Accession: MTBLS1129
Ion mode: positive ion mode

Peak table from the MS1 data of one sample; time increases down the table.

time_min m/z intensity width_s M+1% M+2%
7.69 848.537 1.8e4 4 39 -
7.69 613.483 1.5e4 5 48 -
7.69 803.520 8.1e3 3 - -
7.69 721.469 8.0e3 3 - -
7.69 814.569 7.8e3 3 - -
7.69 583.327 6.3e3 4 - -
7.69 112.999 5.4e3 9 - -
7.69 443.250 4.8e3 12 - -
7.69 722.505 3.7e3 4 - -
7.69 334.161 3.7e3 5 - -
7.70 379.283 8.0e3 3 24 -
7.70 865.512 5.3e3 5 66 -
7.70 445.332 3.5e3 3 - -
7.71 354.283 6.4e3 8 - -
7.71 441.250 5.4e3 2 - -
7.72 429.300 1.5e4 2 27 -
7.72 301.075 1.0e4 24 - -
7.72 283.265 5.5e3 2 - -
7.72 363.268 5.5e3 3 42 -
7.72 355.280 3.3e3 4 - -
7.72 649.467 5.1e3 3 34 -
7.72 220.023 3.5e3 3 - -
7.73 353.267 2.0e4 3 - -
7.73 415.234 1.3e4 3 - -
7.73 350.260 6.4e3 4 45 -
7.73 623.314 1.1e4 16 30 -
7.73 185.115 1.0e4 23 - -
7.73 239.237 7.5e3 3 - -
7.73 485.360 6.7e3 3 27 -
7.73 350.256 6.3e3 2 45 -
7.73 205.633 4.8e3 3 - -
7.73 133.063 3.9e3 14 - -
7.74 354.278 7.1e3 3 - -
7.74 399.259 4.6e3 8 - -
7.74 218.151 4.1e3 5 - -
7.77 835.654 3.8e3 5 - -
7.77 867.536 8.2e3 10 - -
7.78 149.082 5.0e3 17 - -
7.78 472.364 4.5e3 4 - -
7.78 471.329 4.5e3 27 - -
7.78 478.327 3.9e3 8 - -
7.78 574.492 3.4e3 16 - -
7.78 510.355 1.5e4 3 24 -
7.78 865.526 5.5e3 2 - -
7.79 210.127 1.1e4 3 16 -
7.79 428.330 5.1e3 19 - -
7.79 166.106 4.6e3 14 - -
7.79 281.212 3.9e3 2 - -
7.79 753.525 3.6e3 5 - -
7.79 574.383 1.0e4 4 33 -
7.79 812.610 5.4e3 3 - -
7.80 512.498 2.6e4 3 32 -
7.80 100.512 4.8e3 7 - -
7.80 218.151 4.1e3 2 - -
7.80 552.401 2.3e4 3 28 -
7.80 256.263 4.3e3 5 - -
7.81 331.262 1.5e4 3 - -
7.81 375.227 1.2e4 3 - -
7.81 104.106 5.0e3 8 - -
7.81 538.479 3.5e3 3 34 -
7.81 521.462 3.3e3 3 - -
7.81 772.585 5.5e3 2 - -
7.81 909.531 3.7e3 3 - -
7.81 538.488 3.3e3 3 - -
7.82 376.274 2.4e4 3 47 -
7.82 441.250 2.3e4 4 23 -
7.82 283.265 2.0e4 2 - -
7.82 227.627 7.1e3 3 - -
7.82 368.284 6.0e3 3 63 -
7.82 554.919 5.2e3 2 - -
7.82 481.206 4.8e3 3 - -
7.82 721.402 4.6e3 2 - -
7.82 386.257 4.4e3 3 - -
7.82 415.213 4.0e3 4 - -
7.82 341.302 1.1e4 12 - -
7.82 554.417 9.3e3 2 57 -
7.82 385.262 9.1e3 2 46 -
7.82 713.440 6.7e3 19 46 -
7.82 626.394 6.6e3 12 25 -
7.82 822.465 5.4e3 3 56 -
7.82 362.237 5.3e3 16 - -
7.82 135.116 3.9e3 4 - -
7.82 207.115 3.7e3 4 - -
7.82 305.159 3.6e3 4 - -
7.83 536.370 1.5e4 3 - -
7.83 437.192 8.1e3 6 22 -
7.83 558.349 6.3e3 4 - -
7.83 484.470 3.6e3 3 - -
7.83 236.073 6.1e3 3 - -
7.84 494.317 9.9e3 24 - -
7.84 349.183 3.3e3 14 - -
7.84 578.416 1.2e4 4 26 -
7.84 289.250 9.9e3 3 - -
7.85 351.226 1.7e4 3 20 -
7.85 289.254 1.0e4 3 22 -
7.85 345.211 4.6e3 3 - -
7.85 600.398 4.5e3 4 - -
7.85 271.242 3.8e3 2 - -
7.85 218.148 3.5e3 3 - -
7.85 366.188 3.8e3 3 - -
7.85 457.348 3.5e3 3 - -
7.85 419.213 3.3e3 3 - -
7.86 248.059 3.8e3 3 - -
7.87 559.131 2.6e4 3 42 31
7.87 539.346 1.8e4 3 28 8
7.87 371.100 1.8e4 2 30 20
7.87 355.068 1.3e4 3 36 -
7.88 762.588 1.5e4 16 - -
7.88 833.581 9.5e3 6 - -
7.88 560.127 9.5e3 3 - -
7.88 533.387 1.3e4 54 - -
7.88 218.151 4.1e3 6 - -
7.89 165.990 1.1e4 98 - -
7.89 768.578 7.7e3 10 - -
7.89 425.214 6.8e3 16 22 -
7.89 427.304 7.0e3 66 - -
7.90 100.957 7.1e3 23 - -
7.90 69.994 4.5e3 22 - -
7.90 713.444 4.4e3 6 - -
7.90 471.333 4.3e3 7 - -
7.90 98.961 1.9e4 23 - -
7.90 91.505 1.8e4 22 - -
7.90 865.524 7.1e3 13 - -
7.91 99.513 1.2e4 23 - -
7.91 236.070 6.0e3 6 - -
7.91 100.510 5.1e3 22 - -
7.91 516.384 4.8e3 6 - -
7.91 145.954 4.2e3 23 - -
7.91 91.008 3.8e3 22 - -
7.92 220.026 4.1e3 4 - -
7.92 384.307 3.4e3 3 - -
7.92 142.989 5.8e3 24 - -
7.92 384.314 3.3e3 4 - -
7.93 565.363 1.1e4 3 34 11
7.93 217.104 8.6e3 36 - -
7.93 166.106 5.8e3 12 - -
7.93 247.167 4.1e3 3 - -
7.93 866.527 3.6e3 17 - -
7.93 143.959 9.6e3 23 - -
7.93 882.489 3.5e3 11 65 -
7.94 653.317 1.4e4 3 27 -
7.94 328.320 6.0e3 3 - -
7.94 478.332 4.4e3 7 34 -
7.94 867.538 1.0e4 14 - -
7.94 186.981 6.1e3 23 - -
7.94 478.327 4.3e3 9 35 -
7.94 825.478 3.8e3 30 56 -
7.95 140.996 1.4e4 26 - -
7.95 428.335 8.7e3 7 - -
7.95 665.464 8.5e3 109 - -
7.95 167.988 5.2e3 26 - -
7.95 163.097 3.9e3 63 - -
7.95 284.910 3.3e3 34 - -
7.95 261.130 8.0e3 14 - -
7.95 893.553 3.9e3 21 - -
7.96 794.580 7.0e3 3 - -
7.96 846.529 4.3e3 8 - -
7.96 753.533 3.9e3 10 - -
7.96 604.438 3.6e3 13 48 -
7.96 177.115 3.5e3 3 - -
7.96 184.986 1.6e4 23 - -
7.96 472.361 7.0e3 13 - -
7.96 354.283 6.8e3 7 - -
7.96 134.117 4.0e3 15 - -
7.96 218.148 3.7e3 2 - -
7.96 668.553 3.4e3 4 - -
7.97 538.329 2.5e4 4 22 -
7.98 494.589 1.2e4 3 - -
7.98 322.346 5.2e3 5 26 -
7.98 835.656 4.6e3 7 - -
7.98 437.198 4.4e3 2 - -
7.98 229.140 8.4e3 36 - -
7.98 422.299 4.7e3 2 - -
7.98 536.400 3.6e3 3 - -
7.99 111.020 4.8e3 29 - -
7.99 774.534 3.4e3 2 - -
7.99 400.304 4.0e3 41 - -
8.00 445.334 4.3e3 22 - -
8.00 389.197 2.4e4 3 22 35
8.00 564.337 3.5e3 3 - -
8.00 230.138 3.4e3 7 - -
8.01 332.332 1.7e4 3 - -
8.01 542.358 2.1e4 4 24 -
8.01 496.369 1.1e4 6 - -
8.01 387.199 6.7e3 3 27 -
8.01 772.587 6.3e3 4 - -
8.01 518.354 6.1e3 6 29 -
8.01 89.507 3.3e3 39 - -
8.01 371.226 3.3e3 3 - -
8.02 802.517 5.6e3 14 - -
8.02 734.566 4.4e3 12 - -
8.02 794.591 7.7e3 4 - -
8.02 812.601 5.8e3 3 - -
8.02 422.302 5.3e3 4 - -
8.02 760.867 5.1e3 20 - -
8.02 561.409 4.7e3 7 - -
8.02 466.533 3.7e3 3 39 -
8.03 321.318 3.5e3 3 - -
8.03 540.534 2.4e4 4 33 -
8.03 184.073 1.8e4 54 - -
8.03 733.440 4.1e3 2 - -
8.04 605.551 5.0e3 5 - -
8.04 471.332 4.5e3 17 - -
8.04 428.333 6.8e3 5 - -
8.04 149.080 4.4e3 3 - -
8.05 489.360 8.6e3 75 20 -
8.05 706.588 5.9e3 42 - -
8.07 641.132 4.0e3 2 56 -
8.07 868.543 4.6e3 32 - -
8.08 393.222 6.8e3 4 - -
8.08 158.154 4.1e3 44 - -
8.08 748.523 3.5e3 20 - -
8.08 577.521 3.4e3 9 - -
8.08 865.525 6.9e3 4 - -
8.08 437.194 6.5e3 9 - -
8.08 824.551 4.8e3 15 - -
8.08 893.560 4.5e3 5 - -
8.08 772.584 4.4e3 3 - -
8.08 449.139 4.1e3 3 - -
8.08 218.151 3.8e3 8 - -
8.08 863.505 3.7e3 31 74 -
8.08 586.424 3.6e3 5 - -
8.09 889.525 1.5e4 19 46 23
8.09 867.540 1.2e4 14 - -
8.09 354.193 8.9e3 2 24 43
8.09 560.408 8.7e3 10 36 -
8.09 236.070 6.3e3 4 - -
8.09 836.654 3.8e3 2 - -
8.09 857.576 3.8e3 2 - -
8.09 866.512 3.6e3 5 - -
8.09 659.371 3.5e3 2 - -
8.09 465.241 3.4e3 3 - -
8.09 352.193 3.2e3 3 - -
8.09 393.216 7.3e3 3 22 -
8.09 670.423 5.0e3 16 22 -
8.09 740.530 4.3e3 3 - -
8.09 772.608 4.1e3 14 - -
8.09 915.534 3.8e3 2 69 -
8.10 915.546 3.9e3 10 66 53
8.11 220.023 4.6e3 7 - -
8.12 546.391 8.3e3 4 - -
8.12 354.282 6.2e3 4 - -
8.12 445.336 3.4e3 4 - -
8.13 625.392 2.4e4 16 34 8
8.13 413.266 2.0e4 14 22 -
8.13 798.538 1.4e4 18 - -
8.13 774.539 6.7e3 8 25 -
8.13 599.502 6.6e3 14 44 27
8.13 713.443 6.6e3 17 - -
8.13 283.261 6.2e3 2 - -
8.13 865.511 5.9e3 3 - -
8.13 568.372 4.7e3 4 32 -
8.13 112.999 4.2e3 12 - -
8.14 820.524 2.5e4 8 37 35
8.14 469.230 2.4e4 6 21 -
8.14 725.830 2.4e4 3 9 -
8.14 848.537 1.8e4 7 33 -
8.14 681.576 1.7e4 3 40 9
8.14 666.480 1.5e4 6 42 -
8.14 808.872 1.4e4 3 - -
8.14 835.658 1.1e4 7 - -
8.14 741.532 1.0e4 11 71 -
8.14 247.244 9.1e3 3 19 -
8.14 721.473 8.6e3 6 - -
8.14 750.535 7.8e3 8 - -
8.14 771.497 6.8e3 7 74 43
8.14 341.179 5.7e3 5 - -
8.14 337.103 5.0e3 27 - -
8.14 166.105 4.8e3 4 - -
8.14 473.487 4.6e3 5 - -
8.14 627.539 4.4e3 3 - -
8.14 830.858 4.3e3 3 - -
8.14 489.234 4.0e3 5 - -
8.14 448.247 3.9e3 2 - -
8.14 904.474 3.9e3 18 72 -
8.14 605.554 3.5e3 3 - -
8.14 792.579 2.6e4 4 - -
8.14 850.552 2.6e4 7 38 24
8.14 816.584 2.4e4 3 34 -
8.14 745.477 2.0e4 3 47 26
8.14 856.577 1.8e4 4 32 22
8.14 814.569 1.8e4 3 29 -
8.14 790.559 1.7e4 6 33 -
8.14 854.562 1.6e4 6 39 -
8.14 783.074 1.4e4 3 - -
8.14 764.547 1.3e4 4 31 -
8.14 563.232 1.3e4 6 24 -
8.14 805.065 1.3e4 3 - -
8.14 793.559 1.1e4 4 - -
8.14 818.595 1.0e4 6 22 -
8.14 846.530 9.9e3 8 35 -
8.14 639.494 9.7e3 10 38 -
8.14 876.568 9.7e3 7 41 28
8.14 169.026 9.0e3 12 - -
8.14 247.241 8.7e3 4 20 -
8.14 744.593 8.5e3 4 - -
8.14 511.220 8.5e3 3 20 -
8.14 898.549 7.0e3 7 40 -
8.14 729.582 5.9e3 15 - -
8.14 327.224 5.6e3 4 - -
8.14 495.473 5.4e3 2 - -
8.14 563.431 4.5e3 3 54 -
8.14 751.559 4.3e3 6 - -
8.14 463.210 3.9e3 5 - -
8.14 465.234 3.9e3 3 - -
8.14 840.579 3.7e3 3 - -
8.14 778.819 3.4e3 3 - -
8.14 557.220 3.2e3 15 - -
8.15 380.209 2.0e4 5 23 39
8.15 701.557 1.6e4 16 47 -
8.15 378.209 7.4e3 5 26 -
8.15 349.183 5.0e3 15 - -
8.15 815.571 4.9e3 3 - -
8.15 824.533 4.5e3 7 - -
8.15 651.565 1.0e4 3 45 -
8.16 136.021 7.1e3 87 - -
8.17 494.316 1.1e4 28 - -
8.17 158.153 4.1e3 25 - -
8.17 248.055 3.8e3 5 - -
8.17 280.095 3.4e3 4 - -
8.18 626.401 6.2e3 2 - -
8.18 719.626 5.6e3 4 52 -
8.18 512.502 8.9e3 5 31 -
8.18 166.101 4.9e3 3 - -
8.19 365.301 7.5e3 3 23 -
8.19 220.023 4.7e3 5 - -
8.19 236.070 6.5e3 7 13 -
8.21 383.204 1.3e4 24 - -
8.21 218.151 3.6e3 3 - -
8.22 197.172 2.3e4 89 - -
8.22 351.285 6.7e3 3 - -
8.22 474.293 2.3e4 2 - -
8.22 494.564 1.0e4 3 33 -
8.22 199.035 7.5e3 3 - -
8.23 166.105 5.6e3 3 - -
8.23 496.372 4.7e3 2 - -
8.23 194.153 1.7e4 137 - -
8.23 421.232 4.3e3 17 - -
8.25 734.567 3.5e3 23 - -
8.25 794.590 5.3e3 5 - -
8.26 343.286 5.9e3 15 - -
8.26 357.137 8.2e3 55 24 -
8.26 730.525 3.5e3 3 - -
8.26 568.566 3.4e3 4 46 -
8.27 354.285 7.7e3 33 25 -
8.27 445.335 4.4e3 20 - -
8.28 229.142 9.5e3 10 - -
8.28 280.095 4.1e3 6 - -
8.28 833.591 6.3e3 2 - -
8.28 610.577 5.1e3 4 49 -
8.28 247.167 4.3e3 6 - -
8.28 471.336 3.7e3 3 - -
8.29 236.070 6.5e3 2 - -
8.29 516.383 4.2e3 14 - -
8.29 399.249 3.6e3 21 - -
8.29 336.326 7.2e3 3 - -
8.29 752.529 4.4e3 6 - -
8.30 568.431 4.2e3 3 47 -
8.30 428.335 6.2e3 24 28 -
8.31 158.151 3.2e3 3 - -
8.32 472.357 5.4e3 5 - -
8.32 229.139 9.9e3 3 - -
8.32 230.141 3.8e3 4 - -
8.33 768.575 5.0e3 8 - -
8.33 406.267 6.7e3 9 - -
8.33 850.556 3.2e3 6 - -
8.34 794.595 3.8e3 3 - -
8.35 218.151 3.5e3 5 - -
8.36 621.439 6.7e3 9 - -
8.36 665.460 5.8e3 14 - -
8.36 280.098 4.0e3 2 - -
8.37 341.305 2.4e4 2 22 -
8.37 312.091 5.9e3 4 - -
8.38 685.434 1.3e4 12 39 10
8.38 425.214 1.1e4 40 - -
8.38 633.149 6.6e3 2 55 40
8.38 686.435 5.4e3 3 24 -
8.38 371.101 4.4e3 3 41 -
8.38 355.065 4.4e3 2 38 -
8.38 767.566 4.2e3 3 - -
8.39 230.141 3.4e3 3 - -
8.40 229.139 9.5e3 2 - -
8.40 248.055 4.6e3 13 - -
8.41 767.572 3.8e3 9 - -
8.42 299.138 2.3e4 3 19 -
8.42 522.598 1.2e4 4 46 8
8.42 584.262 9.3e3 3 - -
8.42 585.268 8.6e3 3 32 -
8.42 607.251 6.5e3 3 39 -
8.42 523.597 4.8e3 5 20 -
8.43 708.503 1.7e4 16 - -
8.43 686.435 5.0e3 4 - -
8.43 587.463 3.4e3 8 40 -
8.43 419.351 3.3e3 3 - -
8.45 776.583 5.1e3 3 - -
8.45 663.452 2.1e4 12 - -
8.45 766.570 7.9e3 15 - -
8.45 709.508 7.2e3 17 - -
8.46 162.102 3.9e3 57 - -
8.46 732.558 1.6e4 6 36 -
